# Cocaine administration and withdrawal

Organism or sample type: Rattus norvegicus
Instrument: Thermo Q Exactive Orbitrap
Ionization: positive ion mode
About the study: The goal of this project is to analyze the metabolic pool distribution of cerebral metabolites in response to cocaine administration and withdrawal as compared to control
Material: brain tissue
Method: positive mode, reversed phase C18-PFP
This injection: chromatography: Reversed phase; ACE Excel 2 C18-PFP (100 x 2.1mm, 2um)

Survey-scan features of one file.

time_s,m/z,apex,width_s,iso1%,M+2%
164,407.2,2.9e4,2,-,-
164,733.6,2.9e4,3,-,-
164,940.3,2.9e4,4,-,-
164,373.1,1.1e5,4,28,-
164,438.1,7.0e4,3,-,-
164,671.9,6.7e4,4,-,-
164,536.2,5.9e4,4,-,-
164,677.5,5.8e4,2,32,-
164,660.6,5.7e4,3,-,-
164,740.7,5.6e4,2,-,-
164,661.8,4.3e4,4,-,-
164,339.3,4.1e4,2,-,-
164,892.6,3.9e4,4,-,-
164,562.5,3.8e4,3,-,-
164,530.2,3.5e4,4,-,-
164,564.3,3.5e4,3,-,-
164,131.2,3.2e4,24,-,-
164,710.7,3.1e4,4,-,-
164,552.2,2.9e4,4,-,-
164,846.3,2.8e4,4,-,-
164,912.3,2.7e4,3,-,-
165,495.7,8.4e4,3,-,-
165,836.8,7.9e4,5,34,-
165,815.2,6.3e4,2,38,-
165,837.1,1.0e5,4,-,-
165,824.4,4.8e4,2,-,-
165,240.2,4.2e4,2,-,-
165,532.0,3.6e4,4,-,-
165,770.2,3.0e4,5,-,-
166,238.1,9.7e4,2,25,-
166,825.2,4.9e4,2,-,-
166,840.9,4.0e4,2,-,-
166,731.2,2.8e4,5,69,-
166,537.2,6.8e4,2,-,-
166,161.1,6.0e4,3,-,-
166,493.0,4.3e4,2,-,-
166,790.2,4.0e4,6,-,-
166,248.2,3.4e4,3,-,-
166,179.2,3.2e4,5,-,-
166,772.2,3.0e4,3,52,-
166,595.3,2.8e4,3,-,-
166,719.5,2.8e4,5,-,-
166,742.8,9.5e4,3,52,-
166,986.1,7.3e4,3,-,-
166,178.1,6.1e4,2,-,-
166,619.5,5.0e4,3,-,-
166,531.2,4.1e4,3,-,-
167,739.3,1.0e5,3,-,-
167,493.7,1.0e5,3,-,-
167,816.9,5.3e4,2,-,-
167,928.3,4.6e4,4,-,-
167,620.1,3.7e4,3,-,-
167,803.8,8.0e4,4,-,-
167,393.3,4.5e4,2,33,-
167,741.7,4.2e4,3,-,-
167,602.8,4.1e4,3,45,-
167,600.7,4.1e4,3,36,-
167,750.8,3.4e4,4,-,-
167,612.4,2.7e4,3,-,-
168,727.6,1.2e5,2,-,-
168,149.1,1.2e5,9,-,-
168,655.9,1.1e5,2,-,-
168,522.0,8.2e4,3,-,-
168,869.2,6.8e4,4,-,-
168,371.1,5.6e4,4,-,-
168,340.3,4.7e4,2,-,-
168,803.3,4.5e4,3,-,-
168,804.4,3.8e4,4,-,-
168,524.3,3.8e4,5,-,-
168,664.4,3.8e4,3,-,-
168,430.4,3.1e4,2,-,-
168,745.5,3.1e4,4,-,-
168,665.5,3.0e4,7,-,-
168,643.2,2.9e4,3,-,-
168,95.6,1.3e5,5,-,-
168,874.1,7.5e4,2,-,-
168,727.2,7.1e4,4,-,-
168,545.8,5.7e4,2,-,-
168,664.9,4.8e4,4,-,-
168,882.4,4.5e4,4,-,-
168,562.0,4.2e4,2,-,-
168,950.1,4.0e4,3,-,-
168,982.9,3.8e4,4,73,-
168,765.8,3.8e4,3,-,-
168,315.3,3.8e4,2,-,-
168,971.7,3.8e4,2,-,-
168,648.0,3.8e4,7,46,-
168,206.2,3.4e4,4,-,-
168,764.9,3.3e4,4,-,-
168,762.3,3.2e4,3,-,-
168,563.4,3.0e4,4,-,-
169,896.9,8.4e4,2,-,-
169,699.1,6.2e4,3,-,-
169,538.4,5.6e4,8,-,-
169,980.8,5.5e4,3,-,-
169,733.4,5.1e4,2,-,-
169,881.9,3.9e4,4,-,-
169,838.9,3.8e4,2,-,-
169,831.0,3.7e4,3,-,-
169,648.4,3.5e4,2,-,-
